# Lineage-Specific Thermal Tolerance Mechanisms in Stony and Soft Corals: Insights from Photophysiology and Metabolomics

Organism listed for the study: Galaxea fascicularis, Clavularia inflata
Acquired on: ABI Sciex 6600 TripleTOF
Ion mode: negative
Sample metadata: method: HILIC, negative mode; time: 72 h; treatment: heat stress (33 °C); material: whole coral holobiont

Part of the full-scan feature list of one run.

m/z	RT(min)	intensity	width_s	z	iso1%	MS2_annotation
856.636	1.81	3.8e4	6	-	-
832.598	1.81	3.7e4	8	1	49	C46H87ClNO9-
857.620	1.81	3.6e4	5	-	-
794.607	1.81	3.0e4	6	1	53
724.518	1.81	2.7e4	16	-	-
782.610	1.82	1.6e5	7	1	51	C45H84NO9-
845.605	1.82	6.3e4	6	-	-
818.583	1.82	4.7e4	7	1	50	C45H85ClNO9-
842.628	1.82	3.6e4	7	1	61
754.576	1.86	4.2e4	6	1	44	C43H81NO9 [M-H]-
852.603	1.87	4.2e4	9	1	59
957.550	1.87	3.7e4	26	-	-
335.221	1.88	2.0e5	3	1	22
854.619	1.88	8.1e4	11	1	60	C48H89NO9P-
726.546	1.89	5.6e4	6	1	46	C41H76NO9-
826.589	1.91	2.3e5	8	1	56	C44H82NO7P [M+CH3COO]-
381.262	1.91	4.7e4	10	1	24
752.551	1.91	3.6e4	18	1	43
802.547	1.91	2.7e4	7	1	51
824.576	1.92	8.9e4	7	1	54
712.531	1.92	7.9e4	5	1	49	C40H75NO9 [M-H]-
829.573	1.92	6.7e4	9	1	61
931.535	1.97	3.2e4	24	1	59
172.007	2.05	1.2e5	9	1	11	C6H6NO3S-
345.020	2.05	5.7e4	7	1	16
157.991	2.05	3.1e4	9	-	-	C5H4NO3S-
1069.549	2.11	3.2e4	5	1	68
464.310	2.15	6.6e4	52	-	-
422.973	2.20	3.1e4	8	1	13
957.550	2.20	3.0e4	6	1	55
657.242	2.20	2.9e4	5	1	32
582.392	2.20	2.8e4	7	1	28
936.569	2.21	3.0e4	4	1	47
930.602	2.23	3.5e4	4	1	65
556.378	2.23	3.3e4	5	1	38
171.102	2.26	2.7e4	17	1	10
750.541	2.27	8.9e5	5	1	45	C43H78NO7P [M-H]-
748.525	2.27	4.0e5	4	1	49	C43H76NO7P [M-H]-
746.509	2.27	6.2e4	4	1	50
778.569	2.27	5.7e4	6	1	49	C45H81NO7P-
857.606	2.27	5.2e4	8	-	-
882.649	2.27	3.5e4	6	1	57
776.554	2.27	2.6e4	6	1	40
854.622	2.28	3.1e5	6	1	56
852.605	2.28	1.6e5	6	1	56
850.591	2.28	8.5e4	5	1	53
736.523	2.28	3.3e4	5	1	45	C42H75NO7P-
896.632	2.28	3.2e4	5	1	46
722.511	2.29	1.8e6	4	1	43	C41H74NO7P [M-H]-
864.570	2.29	5.5e4	4	1	53
826.591	2.30	9.4e5	4	1	49	C46H85NO9P-
720.494	2.30	4.0e5	3	1	50
752.552	2.30	2.3e5	6	1	45
868.601	2.30	4.5e4	6	1	54
866.582	2.30	3.8e4	6	1	48
824.577	2.31	3.9e5	4	1	53	C46H83NO9P-
829.582	2.31	1.4e5	4	-	-
657.493	2.31	9.4e4	36	1	41
858.603	2.31	8.4e4	6	1	52
436.279	2.31	4.9e4	23	-	-	C21H43NO6P-
780.582	2.31	3.5e4	8	1	44
800.570	2.34	5.8e4	3	1	48
798.558	2.34	4.4e4	4	1	51	C44H81NO9P-
832.587	2.34	3.9e4	4	1	49
844.597	2.34	3.0e4	6	1	48
804.601	2.35	7.7e4	4	1	45
812.542	2.35	6.0e4	3	1	52
814.554	2.35	5.9e4	4	1	51
613.226	2.36	1.2e5	4	1	55
816.566	2.36	5.2e4	4	1	49	C44H83NO10P-
818.580	2.36	4.4e4	4	1	50
242.069	2.40	6.2e4	6	1	10
182.048	2.40	3.2e4	7	1	7
860.594	2.43	4.9e4	4	1	52
168.033	2.44	2.1e5	8	-	-	C4H10NO4S-
832.566	2.46	9.6e4	4	1	47
627.205	2.46	6.1e4	4	1	52
218.024	2.47	3.3e4	5	-	-
663.181	2.47	2.7e4	3	1	54
466.108	2.48	3.8e4	4	1	22
1045.561	2.48	2.8e4	3	1	71
215.032	2.48	2.7e4	21	1	6
1019.550	2.49	1.7e5	4	1	66
1005.526	2.51	3.9e4	5	1	61
1015.556	2.51	3.1e4	8	1	63
991.519	2.52	5.5e5	4	1	57
957.550	2.52	9.0e4	8	1	56
993.528	2.53	2.4e6	5	1	53
1017.571	2.53	1.2e5	8	1	61
979.512	2.53	3.7e4	4	1	50
967.514	2.56	2.3e6	4	1	52
965.497	2.56	3.3e5	5	1	58
931.535	2.56	6.9e4	8	1	56
975.569	2.56	6.4e4	6	1	47
945.526	2.58	4.5e5	4	1	52
943.510	2.58	2.5e5	4	1	52
951.574	2.58	1.9e5	4	1	53
134.047	2.60	1.0e6	6	1	7
555.281	2.60	6.6e5	4	1	30
941.496	2.60	1.2e5	4	1	55
107.036	2.60	2.8e4	6	1	5
923.541	2.61	9.2e4	4	1	43
925.553	2.61	8.5e4	4	1	47
649.200	2.61	4.7e4	4	1	36
921.522	2.61	4.5e4	4	1	44
919.512	2.62	4.7e4	4	1	43
643.157	2.63	2.2e6	3	1	50
667.200	2.63	7.8e4	4	1	49
483.268	2.63	5.0e4	3	1	26
1025.515	2.66	2.7e4	5	1	60
527.249	2.67	5.0e4	4	1	29
130.889	2.74	1.0e5	23	-	-
128.892	2.74	8.5e4	23	1	14
132.886	2.74	4.3e4	23	1	10
555.282	2.75	1.2e6	3	1	28
649.202	2.75	5.8e4	3	1	43
527.250	2.80	6.0e4	3	1	29
678.410	2.82	5.7e4	4	1	42
659.151	2.91	2.9e4	5	1	56
429.294	2.92	3.0e4	3	1	27	C22H41N2O6-
596.332	2.94	6.3e5	5	1	34
620.375	2.94	3.1e4	5	1	37
546.340	2.95	5.8e4	5	1	34
671.508	2.95	4.6e4	4	1	41
657.494	2.97	7.8e5	5	1	39
751.413	2.97	5.9e4	5	1	54
243.169	2.97	2.7e4	3	1	13
570.316	2.98	5.0e4	4	1	38
514.302	2.98	3.0e4	4	1	29
913.574	2.99	1.3e5	4	1	54
911.557	2.99	3.5e4	4	1	58
464.312	3.01	2.0e6	4	1	25	C23H47NO6P-
558.231	3.01	9.3e4	5	1	39
462.296	3.02	4.5e5	4	1	28	C23H45NO6P-
516.315	3.02	2.9e4	7	1	29
450.295	3.03	6.6e4	4	1	24	C22H45NO6P-
586.359	3.03	4.1e4	4	1	35
1017.484	3.03	3.6e4	3	1	68
524.330	3.03	3.2e4	4	1	26
530.297	3.04	1.3e5	4	1	33
602.296	3.04	3.9e4	3	1	28
558.328	3.05	2.7e5	4	1	30
530.202	3.05	8.3e4	4	1	36
546.179	3.05	2.9e4	3	1	22
556.311	3.05	2.7e4	5	1	27
436.281	3.06	3.1e6	3	1	23	C21H43NO6P-
991.458	3.06	1.2e5	3	1	56
989.459	3.06	9.6e4	3	1	62
873.567	3.06	9.5e4	3	1	42
1027.434	3.06	4.2e4	3	1	60
494.235	3.06	3.5e4	3	1	23
959.640	3.07	8.2e4	3	1	53
508.337	3.07	7.2e4	5	1	29
518.274	3.07	3.8e4	2	1	35
931.607	3.07	2.8e4	4	1	53
582.374	3.08	7.0e5	3	1	31
596.423	3.09	5.0e4	3	1	33
581.363	3.09	3.7e4	3	-	-
190.053	3.10	3.0e4	3	-	-	N-acetyl-dl-methionine, C7H13NO3S [M-H]-
652.365	3.10	3.0e4	3	1	40
528.305	3.11	3.2e4	3	1	30	LPE 22:4, C27H48NO7P [M-H]-
641.499	3.12	2.3e5	4	1	42
673.489	3.12	1.2e5	4	1	42
544.349	3.12	4.9e4	8	1	28
229.154	3.12	2.8e4	4	1	13	C11H21N2O3-
1049.675	3.12	2.8e4	4	1	67
554.344	3.13	1.8e6	4	1	29
568.395	3.13	1.3e6	4	1	31
494.357	3.13	1.2e5	4	1	28
1063.723	3.13	4.6e4	3	1	60
557.330	3.13	3.8e4	4	-	-
696.352	3.13	3.8e4	4	1	45
571.383	3.13	2.9e4	4	-	-
710.404	3.13	2.8e4	4	1	48
566.378	3.14	1.9e5	4	1	33
246.043	3.14	8.2e4	4	1	13	C9H12NO5S-
168.066	3.14	7.8e4	4	1	9
202.052	3.14	7.4e4	4	1	9
1035.692	3.14	3.4e4	3	1	55
741.371	3.14	2.7e4	3	1	41
480.307	3.15	4.1e5	5	1	27
975.481	3.15	5.6e4	6	1	56
727.391	3.15	3.2e4	6	1	39
552.327	3.15	3.0e4	4	1	30
939.504	3.16	4.5e4	6	1	53
961.653	3.16	3.2e4	3	1	54
478.290	3.17	4.4e4	4	1	25
540.365	3.18	4.2e6	4	1	28
1021.714	3.18	1.5e5	3	1	57
682.374	3.18	9.0e4	4	1	48
543.351	3.18	8.4e4	4	-	-
516.319	3.18	7.0e4	5	1	29
466.328	3.20	1.0e6	4	1	25
947.675	3.20	6.3e4	3	1	56
526.343	3.20	4.3e4	4	1	55
698.351	3.20	4.2e4	5	1	37
622.361	3.20	3.7e4	4	1	37
395.254	3.20	3.3e4	4	1	22
452.275	3.21	3.4e4	4	1	25
538.346	3.21	2.6e4	4	1	31
464.311	3.23	1.5e5	4	1	26
438.296	3.27	4.2e5	4	1	24
155.001	3.38	4.7e4	3	1	4	C3H7O5S-
151.026	3.42	6.4e4	6	1	12
202.027	3.46	4.4e4	53	-	-
203.023	3.46	3.8e4	58	-	-
359.012	3.46	3.6e4	49	-	-
713.390	3.49	3.1e4	9	1	37
673.338	3.51	5.6e4	9	1	39
733.360	3.52	7.7e4	4	1	46
776.503	3.62	4.1e4	4	1	47
189.040	3.65	5.5e4	3	1	8	C7H9O6-
201.025	3.69	2.2e5	58	-	-
557.327	3.70	3.8e4	4	1	30
647.315	3.72	4.5e4	3	1	32
217.003	3.74	1.6e5	58	-	-
572.295	3.78	5.5e4	4	1	33
61.989	3.78	3.1e4	69	-	-
152.038	3.82	1.2e5	6	1	6
226.075	3.82	5.4e4	6	1	10
647.315	3.83	8.8e4	3	1	35
524.295	3.83	5.5e4	4	1	25
256.084	3.83	3.6e4	6	1	11
182.048	3.83	2.8e4	6	1	6
599.316	3.89	6.2e4	3	1	31
248.973	4.06	5.9e5	171	1	3
359.012	4.32	3.8e4	12	1	25
130.087	4.35	3.4e5	7	1	7
164.071	4.35	5.5e4	7	1	12
176.092	4.37	1.3e5	4	1	9
878.558	4.37	5.1e4	3	1	44
761.481	4.37	4.3e4	3	1	36
527.324	4.37	3.7e4	3	1	27
293.170	4.37	3.4e4	3	1	16
644.402	4.37	2.9e4	3	1	35
201.025	4.47	3.0e5	38	1	18
217.003	4.47	2.2e5	24	1	9
359.012	4.47	5.3e4	16	1	25
343.035	4.47	3.0e4	16	-	-
283.128	4.52	3.2e4	4	1	17
61.989	4.52	3.0e4	52	-	-
154.018	4.68	1.2e5	4	1	5	C3H8NO4S-
268.996	4.73	1.3e5	3	1	9
532.160	4.89	3.2e4	4	1	21
667.135	4.94	3.4e4	4	1	24
515.174	5.18	2.9e4	4	1	20
253.092	5.19	9.9e4	5	1	10	C9H17O8-
476.232	5.19	3.2e4	3	1	24
244.082	5.30	4.7e5	3	1	11	C10H14NO6-
569.247	5.31	4.9e4	3	1	32
156.990	5.45	7.4e4	7	1	5
236.860	5.45	6.9e4	9	1	3
587.177	5.53	7.8e4	4	1	24
515.315	5.61	6.0e4	4	1	28
308.098	5.73	2.3e5	3	1	14	C11H18NO9-
337.075	5.79	4.2e4	3	1	13
243.097	5.80	4.9e4	5	1	13
317.054	5.83	6.5e5	3	1	10	C9H17O10S-
341.107	5.87	4.5e4	4	1	13
188.938	5.89	5.1e4	4	-	-
294.902	5.89	3.3e4	3	-	-
228.931	5.89	3.1e4	4	-	-
400.865	5.89	2.8e4	3	-	-
270.941	5.91	5.5e4	4	1	5
204.970	5.91	5.5e4	5	1	4
392.935	5.91	4.0e4	3	-	-
310.933	5.91	3.7e4	3	-	-
458.905	5.91	3.0e4	3	1	9
376.904	5.91	2.9e4	3	1	8
434.945	5.92	7.9e4	4	1	11
352.943	5.92	6.7e4	4	1	8
474.937	5.92	4.1e4	4	-	-
540.908	5.92	3.5e4	3	1	13
246.980	5.93	2.4e5	12	1	6
516.947	5.93	8.5e4	6	-	-
556.938	5.93	4.4e4	5	1	47
728.872	5.93	2.6e4	3	1	22
704.913	5.94	5.9e4	7	1	17
622.909	5.94	4.8e4	4	1	13
892.877	5.94	3.0e4	5	-	-
826.908	5.94	2.9e4	7	-	-
532.977	5.95	2.1e5	11	-	-
598.948	5.95	1.4e5	10	1	13
450.975	5.95	1.4e5	11	1	11
786.914	5.95	7.6e4	9	1	20
720.943	5.95	6.6e4	9	-	-
638.941	5.95	6.2e4	11	-	-
99.006	5.95	5.0e4	12	-	-
827.914	5.95	3.0e4	9	-	-
974.880	5.95	3.0e4	9	1	21
745.913	5.95	2.7e4	4	-	-
328.982	5.96	2.8e5	11	1	9
692.931	5.96	3.6e4	8	-	-
659.946	5.96	3.5e4	8	-	-
908.910	5.96	3.3e4	9	-	-
868.916	5.97	1.0e5	8	-	-
411.986	5.97	7.8e4	9	-	-
733.933	5.97	4.6e4	8	1	11
647.966	5.98	6.6e4	7	-	-
741.950	5.98	5.3e4	6	-	-
346.016	5.98	5.0e4	9	-	-
681.953	5.98	4.3e4	9	1	26
951.920	5.98	3.1e4	8	1	37
639.948	5.99	6.7e4	8	-	-
774.935	5.99	5.6e4	7	1	14
909.915	5.99	4.0e4	7	1	33
1072.911	5.99	3.0e4	7	-	-
509.017	6.00	3.1e5	8	-	-
591.018	6.00	1.1e5	8	1	13
181.008	6.00	9.7e4	12	-	-
802.946	6.00	9.2e4	8	-	-
966.949	6.00	9.1e4	6	1	69
856.937	6.00	7.5e4	6	1	14
815.932	6.00	5.6e4	5	1	14
991.919	6.00	4.6e4	6	1	34
722.454	6.00	3.0e4	7	-	-
141.017	6.01	3.0e6	8	1	5
305.022	6.01	2.2e6	6	1	9
387.024	6.01	2.1e6	6	1	12
551.027	6.01	1.5e6	6	1	18
469.025	6.01	1.4e6	6	1	15
633.030	6.01	1.2e6	5	1	20
223.019	6.01	1.1e6	7	1	7
715.033	6.01	9.1e5	4	1	23
738.994	6.01	6.7e5	6	1	21
656.990	6.01	6.5e5	7	1	20
820.995	6.01	5.2e5	6	1	24
797.034	6.01	4.3e5	4	1	25
902.997	6.01	3.9e5	6	1	27
844.957	6.01	3.0e5	6	1	21
762.955	6.01	2.9e5	7	1	18
926.959	6.01	2.9e5	6	1	24
985.001	6.01	2.7e5	4	1	29
879.036	6.01	2.5e5	4	1	26
1008.962	6.01	2.3e5	6	1	25
778.985	6.01	2.1e5	7	1	45
961.037	6.01	1.8e5	4	1	22
1067.001	6.01	1.7e5	4	1	31
1090.961	6.01	1.6e5	5	1	35
860.987	6.01	1.4e5	6	1	47
803.953	6.01	1.3e5	6	1	17
1032.922	6.01	1.3e5	6	1	28
668.970	6.01	1.3e5	6	1	10
950.920	6.01	1.3e5	7	-	-
884.948	6.01	1.1e5	7	1	83
750.974	6.01	1.1e5	5	1	10
721.951	6.01	1.0e5	7	-	-
1172.965	6.01	1.0e5	4	1	37
1114.924	6.01	9.7e4	6	1	25
1043.039	6.01	9.5e4	4	1	33
791.973	6.01	8.9e4	4	1	14
1149.004	6.01	8.3e4	4	1	34
815.937	6.01	7.2e4	6	-	-
832.973	6.01	6.8e4	4	1	17
688.967	6.01	6.8e4	6	-	-
897.939	6.01	6.6e4	5	-	-
1048.951	6.01	5.9e4	6	1	58
1125.043	6.01	5.6e4	4	1	29
1196.926	6.01	5.4e4	5	1	30
804.458	6.01	4.1e4	6	2	55
710.474	6.01	4.0e4	5	-	-
914.977	6.01	4.0e4	3	-	-
873.977	6.01	3.9e4	4	1	20
700.947	6.01	3.9e4	7	-	-
979.937	6.01	3.8e4	5	1	21
1020.941	6.01	3.7e4	4	1	27
782.948	6.01	3.7e4	6	-	-
942.988	6.01	3.7e4	6	1	78
729.971	6.01	3.6e4	6	-	-
1061.947	6.01	3.5e4	4	1	17
669.471	6.01	3.4e4	6	-	-
763.455	6.01	3.3e4	6	-	-
823.956	6.01	2.9e4	5	1	14
574.988	6.02	7.1e5	8	1	17
410.984	6.02	6.2e5	9	-	-
345.013	6.02	5.7e5	9	-	-
263.011	6.02	2.6e5	9	-	-
696.983	6.02	2.5e5	8	1	35
709.971	6.02	1.3e5	6	1	13
627.969	6.02	8.8e4	6	-	-
938.943	6.02	5.2e4	4	-	-
586.969	6.02	5.0e4	7	-	-
606.964	6.02	4.6e4	8	-	-
751.471	6.02	3.9e4	4	-	-
1073.919	6.02	3.6e4	6	-	-
792.474	6.02	3.1e4	4	-	-
533.981	6.02	2.7e4	11	1	24
492.986	6.03	5.1e5	9	1	12
427.015	6.03	3.8e5	8	1	11
614.980	6.03	2.6e5	9	1	19
680.951	6.03	2.5e5	8	-	-
510.020	6.03	3.9e4	8	1	22
368.973	6.06	1.4e5	12	1	7
556.938	6.06	5.1e4	4	-	-
622.910	6.06	4.9e4	3	1	13
662.901	6.06	2.7e4	2	1	31
728.872	6.06	2.6e4	2	-	-
286.972	6.07	9.1e4	4	1	5
434.943	6.07	8.3e4	3	1	9
352.942	6.07	7.0e4	4	-	-
